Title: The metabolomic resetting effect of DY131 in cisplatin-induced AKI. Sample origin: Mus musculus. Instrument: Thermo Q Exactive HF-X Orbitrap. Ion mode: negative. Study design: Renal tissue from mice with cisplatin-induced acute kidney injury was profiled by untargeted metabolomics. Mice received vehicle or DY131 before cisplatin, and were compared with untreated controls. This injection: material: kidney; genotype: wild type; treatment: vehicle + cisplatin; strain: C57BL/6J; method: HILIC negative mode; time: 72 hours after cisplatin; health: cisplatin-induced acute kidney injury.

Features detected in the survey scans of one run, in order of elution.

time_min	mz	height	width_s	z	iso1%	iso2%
1.37	920.612	9.2e4	6	1	57	-
1.37	896.613	8.2e4	5	-	-	-
1.37	103.980	4.4e4	14	-	-	-
1.40	894.594	1.0e5	5	-	-	-
1.43	284.992	7.3e4	27	-	-	-
1.43	239.997	4.0e4	4	-	-	-
1.43	295.042	3.9e4	7	-	-	-
1.45	163.017	2.4e5	9	-	-	-
1.45	892.608	1.5e5	25	1	58	-
1.45	877.614	8.5e4	18	-	-	-
1.45	80.964	6.1e4	13	-	-	-
1.45	109.941	5.6e4	9	-	-	-
1.46	166.050	9.5e4	65	-	-	-
1.46	874.597	6.4e4	9	-	-	-
1.46	72.008	2.7e4	7	-	-	-
1.48	156.000	5.6e4	17	-	-	-
1.48	198.991	4.7e4	5	-	-	-
1.49	278.106	2.1e5	15	-	-	-
1.49	179.055	1.6e5	19	-	-	-
1.49	294.101	1.2e5	21	-	-	-
1.49	110.043	8.4e4	8	-	-	-
1.49	870.615	5.8e4	7	-	-	-
1.49	223.028	2.3e4	5	-	-	-
1.51	97.039	1.3e5	9	-	-	-
1.52	308.099	1.3e5	10	-	-	-
1.52	217.002	7.0e4	5	-	-	-
1.52	156.990	6.6e4	6	-	-	-
1.54	248.078	2.6e5	11	1	14	-
1.54	153.472	1.4e5	9	-	-	-
1.54	199.108	7.4e4	7	-	-	-
1.55	451.090	7.1e4	13	-	-	-
1.55	203.037	3.7e4	7	-	-	-
1.57	92.024	6.1e4	71	-	-	-
1.58	178.050	2.0e5	18	-	-	-
1.58	296.081	1.6e5	11	-	-	-
1.60	128.034	2.6e5	16	-	-	-
1.60	211.047	1.3e5	7	-	-	-
1.60	153.091	8.5e4	5	-	-	-
1.60	94.029	7.5e4	17	-	-	-
1.60	312.171	6.1e4	31	-	-	-
1.61	143.107	1.9e5	11	-	-	-
1.61	253.217	1.1e5	11	-	-	-
1.61	415.098	1.0e5	5	-	-	-
1.61	339.199	4.5e4	26	-	-	-
1.63	303.232	2.6e5	7	-	-	-
1.63	83.013	2.5e5	8	-	-	-
1.63	125.034	2.4e5	5	-	-	-
1.63	736.493	2.3e5	10	-	-	-
1.63	327.232	1.9e5	7	-	-	-
1.63	237.061	1.6e5	19	-	-	-
1.63	131.994	1.5e5	21	-	-	-
1.63	698.511	1.3e5	9	-	-	-
1.63	121.991	1.2e5	30	-	-	-
1.63	217.065	1.2e5	8	-	-	-
1.63	715.512	9.0e4	9	-	-	-
1.63	227.201	7.8e4	11	-	-	-
1.63	162.019	7.8e4	12	-	-	-
1.63	399.310	7.2e4	8	-	-	-
1.63	109.990	6.8e4	7	-	-	-
1.63	90.026	5.4e4	22	-	-	-
1.63	241.217	5.2e4	8	-	-	-
1.64	269.992	2.0e5	24	-	-	-
1.64	127.002	1.9e5	9	-	-	-
1.64	351.056	1.6e5	6	-	-	-
1.64	700.527	1.5e5	10	-	-	-
1.64	531.271	1.4e5	17	-	-	-
1.64	86.024	1.4e5	75	-	-	-
1.64	409.272	1.1e5	13	-	-	-
1.64	163.017	1.0e5	40	-	-	-
1.64	374.298	8.1e4	11	-	-	-
1.64	216.014	6.8e4	14	-	-	-
1.64	209.045	6.2e4	14	-	-	-
1.66	309.170	2.1e5	15	-	-	-
1.66	347.025	1.4e5	12	-	-	-
1.66	96.959	1.2e5	32	-	-	-
1.66	329.175	1.1e5	9	-	-	-
1.66	154.036	1.0e5	20	-	-	-
1.66	309.058	9.6e4	14	-	-	-
1.66	199.169	9.4e4	7	-	-	-
1.66	270.976	9.3e4	45	-	-	-
1.66	105.018	8.0e4	36	-	-	-
1.66	254.175	7.9e4	14	-	-	-
1.66	208.008	6.4e4	12	-	-	-
1.67	741.524	2.0e5	10	-	-	-
1.67	714.506	1.6e5	12	-	-	-
1.67	293.175	1.3e5	14	-	-	-
1.67	165.054	8.9e4	9	-	-	-
1.67	870.616	7.9e4	12	-	-	-
1.67	160.024	7.5e4	18	-	-	-
1.67	304.236	6.7e4	9	-	-	-
1.67	78.918	5.5e4	15	-	-	-
1.67	326.187	5.4e4	14	-	-	-
1.67	894.618	5.1e4	16	-	-	-
1.67	251.016	4.4e4	8	-	-	-
1.69	219.007	2.5e5	9	-	-	-
1.69	116.034	1.1e5	72	-	-	-
1.69	183.102	6.2e4	14	-	-	-
1.69	230.121	4.1e4	9	-	-	-
1.69	339.058	3.7e4	12	-	-	-
1.70	199.060	1.2e5	11	-	-	-
1.70	215.164	7.5e4	11	-	-	-
1.72	297.152	1.8e5	118	-	-	-
1.72	214.017	1.3e5	10	-	-	-
1.73	284.992	8.3e4	46	-	-	-
1.73	213.016	4.5e4	6	-	-	-
1.75	169.086	1.4e5	10	-	-	-
1.75	138.969	1.3e5	65	-	-	-
1.75	239.077	5.8e4	7	-	-	-
1.76	245.140	5.8e4	12	-	-	-
1.76	241.011	5.8e4	10	-	-	-
1.78	224.059	2.0e5	15	-	-	-
1.78	329.030	1.3e5	17	-	-	-
1.78	236.023	1.3e5	14	-	-	-
1.78	156.066	5.3e4	18	-	-	-
1.78	170.008	3.6e4	10	-	-	-
1.79	185.081	8.7e4	9	-	-	-
1.79	250.145	3.6e4	15	-	-	-
1.79	158.910	2.5e4	20	-	-	-
1.81	149.985	3.2e4	8	-	-	-
1.82	307.024	5.8e4	9	-	-	-
1.82	256.031	4.2e4	11	-	-	-
1.85	202.026	1.5e5	20	-	-	-
1.85	331.077	5.9e4	5	-	-	-
1.87	184.060	1.1e5	9	-	-	-
1.87	100.003	5.9e4	9	-	-	-
1.87	264.981	3.7e4	7	-	-	-
1.87	153.029	2.3e4	9	-	-	-
1.88	158.081	3.3e4	9	-	-	-
1.88	353.084	3.3e4	15	-	-	-
1.88	259.022	2.3e4	8	-	-	-
1.90	263.043	7.1e4	8	-	-	-
1.90	135.044	6.2e4	8	-	-	-
1.90	249.152	2.6e4	13	-	-	-
1.91	199.035	9.3e4	6	-	-	-
1.93	127.039	7.2e4	9	-	-	-
1.93	827.598	7.1e4	15	-	-	-
1.93	303.002	3.6e4	25	-	-	-
1.93	208.013	2.3e4	11	-	-	-
1.94	187.036	8.6e4	6	-	-	-
1.94	162.055	3.0e4	10	-	-	-
1.94	183.004	2.7e4	15	-	-	-
1.94	436.077	2.4e4	5	-	-	-
1.94	170.045	2.3e4	13	-	-	-
1.96	228.990	3.3e4	14	-	-	-
1.96	239.999	2.4e4	6	-	-	-
1.97	126.018	8.8e4	11	-	-	-
1.97	825.582	3.3e4	9	-	-	-
1.97	186.076	2.4e4	6	-	-	-
1.99	164.020	1.3e5	66	-	-	-
1.99	279.101	9.1e4	17	-	-	-
1.99	437.073	8.5e4	10	-	-	-
1.99	156.000	5.8e4	6	-	-	-
2.00	242.175	2.6e5	9	1	16	-
2.00	323.018	4.9e4	10	-	-	-
2.02	100.003	5.1e4	9	-	-	-
2.02	930.570	2.3e4	6	-	-	-
2.03	165.054	2.4e5	18	-	-	-
2.03	393.049	1.2e5	12	-	-	-
2.03	213.112	7.4e4	20	-	-	-
2.03	227.201	3.8e4	5	-	-	-
2.03	197.031	2.5e4	5	-	-	-
2.05	166.993	1.2e5	69	-	-	-
2.05	236.059	6.6e4	13	-	-	-
2.05	275.052	2.7e4	9	-	-	-
2.06	180.033	2.8e5	10	-	-	-
2.06	185.081	3.4e4	9	-	-	-
2.06	91.029	3.3e4	29	-	-	-
2.08	149.968	5.1e4	11	-	-	-
2.08	278.987	3.3e4	12	-	-	-
2.11	107.049	6.9e4	18	-	-	-
2.11	230.121	5.9e4	19	-	-	-
2.11	467.085	1.9e4	5	-	-	-
2.16	843.594	2.6e5	44	-	-	-
2.16	226.986	7.2e4	10	-	-	-
2.17	845.610	2.3e5	46	-	-	-
2.17	152.034	1.0e5	72	-	-	-
2.17	277.086	4.3e4	15	-	-	-
2.17	469.100	3.4e4	9	-	-	-
2.17	957.581	2.5e4	9	-	-	-
2.19	172.035	2.4e5	9	-	-	-
2.19	299.070	2.4e5	13	-	-	-
2.19	93.008	5.4e4	32	-	-	-
2.19	955.568	2.6e4	12	-	-	-
2.20	215.041	1.4e5	5	-	-	-
2.20	143.107	8.7e4	17	-	-	-
2.22	803.601	4.0e4	5	-	-	-
2.23	115.003	2.4e5	7	-	-	-
2.23	173.117	8.0e4	6	-	-	-
2.23	249.062	5.1e4	7	-	-	-
2.25	225.149	8.0e4	53	-	-	-
2.25	80.964	8.0e4	22	-	-	-
2.25	250.038	7.7e4	8	-	-	-
2.25	293.051	5.6e4	14	-	-	-
2.25	222.043	4.3e4	5	-	-	-
2.26	94.029	1.6e5	8	-	-	-
2.26	357.112	4.8e4	14	-	-	-
2.28	322.114	4.9e4	14	-	-	-
2.29	846.620	1.4e5	36	-	-	-
2.29	83.024	1.2e5	57	-	-	-
2.29	197.012	9.8e4	7	-	-	-
2.29	511.303	4.5e4	19	-	-	-
2.31	153.472	1.2e5	15	-	-	-
2.31	814.558	1.1e5	15	-	-	-
2.31	207.044	1.1e5	11	-	-	-
2.31	262.010	4.9e4	14	-	-	-
2.31	169.011	3.8e4	8	-	-	-
2.32	278.052	2.8e5	14	-	-	-
2.32	126.091	9.1e4	10	-	-	-
2.32	258.025	7.5e4	23	-	-	-
2.32	173.117	5.7e4	4	-	-	-
2.34	279.035	1.2e5	13	-	-	-
2.34	215.001	9.0e4	20	-	-	-
2.35	130.013	1.9e5	46	-	-	-
2.35	802.595	7.0e4	23	-	-	-
2.35	744.552	6.2e4	24	-	-	-
2.37	714.506	1.6e5	26	-	-	-
2.37	122.023	8.5e4	25	-	-	-
2.37	423.060	6.2e4	12	-	-	-
2.37	250.056	5.9e4	10	-	-	-
2.37	206.154	5.2e4	44	-	-	-
2.37	253.217	3.7e4	11	-	-	-
2.37	870.618	3.6e4	9	-	-	-
2.38	701.531	4.2e4	14	-	-	-
2.38	236.105	3.6e4	17	-	-	-
2.38	266.089	3.5e4	9	-	-	-
2.40	283.083	4.4e4	18	-	-	-
2.40	249.152	3.0e4	8	-	-	-
2.41	790.562	1.4e5	17	1	51	-
2.43	742.538	2.3e5	33	1	48	-
2.43	715.512	8.8e4	24	-	-	-
2.43	110.024	4.8e4	11	-	-	-
2.43	103.980	4.5e4	5	-	-	-
2.43	605.405	4.0e4	6	-	-	-
2.44	254.175	9.7e4	24	-	-	-
2.44	187.097	7.2e4	21	-	-	-
2.44	185.045	5.0e4	7	-	-	-
2.44	220.028	4.4e4	7	-	-	-
2.44	718.538	4.2e4	5	-	-	-
2.46	96.008	1.4e5	63	-	-	-
2.46	202.090	9.4e4	5	-	-	-
2.46	794.581	9.0e4	18	-	-	-
2.46	138.981	8.4e4	4	-	-	-
2.47	716.521	8.4e4	25	-	-	-
2.47	364.052	6.3e4	34	-	-	-
2.49	97.040	1.1e5	12	-	-	-
2.49	182.012	9.5e4	6	-	-	-
2.49	224.059	7.2e4	7	-	-	-
2.49	276.036	5.7e4	22	-	-	-
2.49	326.187	4.1e4	10	-	-	-
2.49	310.174	3.9e4	8	-	-	-
2.50	88.003	2.3e5	27	-	-	-
2.50	136.942	1.4e5	11	-	-	-
2.52	275.052	7.0e4	22	-	-	-
2.52	207.050	6.0e4	6	-	-	-
2.52	250.144	3.7e4	8	-	-	-
2.52	358.242	2.5e4	7	-	-	-
2.53	256.191	2.3e5	9	-	-	-
2.53	226.012	1.9e5	39	-	-	-
2.53	179.037	1.4e5	13	-	-	-
2.53	84.008	1.1e5	41	-	-	-
2.53	253.031	9.1e4	34	-	-	-
2.53	248.079	8.9e4	14	-	-	-
2.53	228.009	6.3e4	8	-	-	-
2.53	251.078	5.1e4	5	-	-	-
2.55	379.070	2.5e5	9	-	-	-
2.55	178.050	5.9e4	10	-	-	-
2.55	246.061	3.8e4	9	-	-	-
2.56	169.016	1.7e5	7	-	-	-
2.56	156.990	1.4e5	45	-	-	-
2.56	254.015	1.4e5	12	-	-	-
2.58	226.996	2.1e5	17	-	-	-
2.58	189.052	1.6e5	4	-	-	-
2.58	121.998	1.4e5	5	-	-	-
2.58	330.047	6.3e4	17	-	-	-
2.58	228.993	5.1e4	12	-	-	-
2.59	139.001	1.6e5	6	-	-	-
2.59	784.521	1.1e5	10	-	-	-
2.59	187.087	8.6e4	5	-	-	-
2.62	325.183	1.9e5	103	-	-	-
2.62	71.013	1.4e5	13	-	-	-
2.62	317.018	1.4e5	4	-	-	-
2.62	437.074	1.1e5	13	-	-	-
2.64	81.952	1.8e5	6	-	-	-
2.64	152.082	1.6e5	9	-	-	-
2.64	302.035	1.6e5	14	-	-	-
2.64	263.070	1.2e5	11	-	-	-
2.65	783.518	2.1e5	22	-	-	-
2.65	226.144	1.6e5	13	-	-	-
2.67	912.576	2.7e5	4	1	63	-
2.68	916.573	1.7e5	5	-	-	-
2.71	165.018	2.8e5	8	-	-	-
2.73	776.558	2.3e5	5	-	-	-
2.73	187.087	1.5e5	8	-	-	-
2.73	243.017	1.0e5	6	-	-	-
2.73	229.002	1.0e5	9	-	-	-
2.73	183.015	9.0e4	10	-	-	-
2.73	505.257	5.3e4	4	-	-	-
2.74	131.034	2.6e5	16	-	-	-
2.74	220.064	8.0e4	7	-	-	-
2.79	726.542	2.6e5	7	-	-	-
2.79	469.100	8.8e4	18	-	-	-
2.79	303.233	4.6e4	5	-	-	-
2.80	870.621	1.9e5	3	-	-	-
2.80	215.001	4.5e4	5	-	-	-
2.82	752.521	1.5e5	4	-	-	-
2.82	479.277	1.1e5	13	-	-	-
2.83	698.512	2.5e5	6	1	53	-
2.83	189.003	6.8e4	7	-	-	-
2.83	275.052	4.6e4	8	-	-	-
2.85	128.034	2.0e5	21	-	-	-
2.86	114.018	2.3e5	48	-	-	-
2.86	162.040	6.4e4	9	-	-	-
2.88	171.102	1.9e5	11	-	-	-
2.88	85.028	1.5e5	10	-	-	-
2.88	206.154	7.4e4	10	-	-	-
2.89	984.591	2.5e5	4	1	66	-
2.89	982.578	1.8e5	4	1	68	-
2.89	747.980	8.8e4	9	-	-	-
2.89	105.018	5.6e4	14	-	-	-
2.89	236.105	5.0e4	6	-	-	-
2.91	986.608	2.6e5	4	-	-	-
2.91	1002.636	2.4e5	6	1	62	-
2.91	347.072	1.5e5	5	-	-	-
2.91	136.942	1.1e5	13	-	-	-
2.91	481.257	1.0e5	11	-	-	-
2.91	1010.607	9.2e4	7	-	-	-
2.91	222.113	9.1e4	4	-	-	-
2.91	442.182	8.6e4	5	-	-	-
2.91	126.019	8.0e4	5	-	-	-
2.91	143.107	7.4e4	8	-	-	-
2.91	131.993	6.7e4	10	-	-	-
2.91	158.060	6.4e4	12	-	-	-
2.91	172.024	5.1e4	15	-	-	-
2.91	170.045	4.9e4	4	-	-	-
2.92	94.029	2.7e5	6	-	-	-
2.92	182.045	2.1e5	5	-	-	-
2.92	108.044	1.8e5	5	-	-	-
2.92	712.490	1.6e5	4	-	-	-
2.92	465.098	1.5e5	5	-	-	-
2.92	355.089	1.5e5	6	-	-	-
2.92	444.198	1.4e5	5	-	-	-
2.92	333.094	1.3e5	6	-	-	-
2.92	319.078	1.3e5	5	-	-	-
2.92	240.019	1.3e5	17	-	-	-
2.92	130.013	1.2e5	20	-	-	-
2.92	448.135	1.1e5	5	-	-	-
2.92	164.034	9.7e4	5	-	-	-
2.92	735.978	9.2e4	7	-	-	-
2.92	378.117	9.1e4	5	-	-	-
2.92	1028.651	7.6e4	5	-	-	-
2.92	73.028	5.7e4	18	-	-	-
2.92	207.050	5.4e4	7	-	-	-
2.94	417.077	2.3e5	5	-	-	-
2.94	209.044	7.5e4	9	-	-	-
2.94	146.024	7.4e4	19	-	-	-
2.94	156.000	5.6e4	7	-	-	-
2.95	410.087	1.9e5	6	-	-	-
2.95	147.029	1.9e5	18	-	-	-
2.95	179.037	1.3e5	18	-	-	-
2.95	401.050	1.0e5	5	-	-	-
2.97	736.987	1.4e5	7	-	-	-
2.97	144.029	8.0e4	17	-	-	-
2.97	174.991	7.6e4	5	-	-	-
2.98	511.303	2.9e5	4	-	-	-
2.98	161.045	1.0e5	66	-	-	-
2.98	497.288	8.8e4	26	-	-	-
3.00	192.958	2.6e5	5	-	-	-
3.00	296.186	1.8e5	4	-	-	-
3.00	592.363	1.2e5	10	-	-	-
3.01	149.995	1.6e5	9	-	-	-
3.01	593.369	8.6e4	10	-	-	-
3.01	125.899	6.9e4	4	-	-	-
3.03	450.205	2.5e5	3	-	-	-
3.03	794.543	2.1e5	10	1	44	-
3.03	900.586	1.9e5	4	-	-	-
3.03	236.105	1.3e5	6	-	-	-
3.03	241.011	1.3e5	5	-	-	-
3.03	820.560	1.2e5	9	-	-	-
3.03	191.979	8.9e4	16	-	-	-
3.03	189.003	8.6e4	6	-	-	-
3.06	178.017	2.2e5	15	-	-	-
3.07	792.529	2.9e5	7	-	-	-
3.07	106.980	2.3e5	9	-	-	-
3.07	329.085	2.2e5	7	-	-	-
3.07	261.019	1.3e5	9	-	-	-
3.07	201.033	1.3e5	8	-	-	-
3.07	764.521	1.1e5	9	-	-	-
3.07	133.014	1.1e5	5	-	-	-
3.07	183.005	6.6e4	14	-	-	-
3.09	266.089	2.1e5	5	-	-	-
3.09	826.550	8.7e4	6	-	-	-
3.10	288.054	2.7e5	7	-	-	-
3.10	199.037	2.2e5	6	-	-	-
3.10	327.181	2.1e5	16	-	-	-
3.10	100.003	2.0e5	31	-	-	-
3.10	197.092	1.4e5	6	-	-	-
3.12	96.921	2.6e5	8	-	-	-
3.12	259.022	2.5e5	11	-	-	-
3.12	191.019	2.1e5	30	-	-	-
3.12	123.901	1.6e5	13	-	-	-
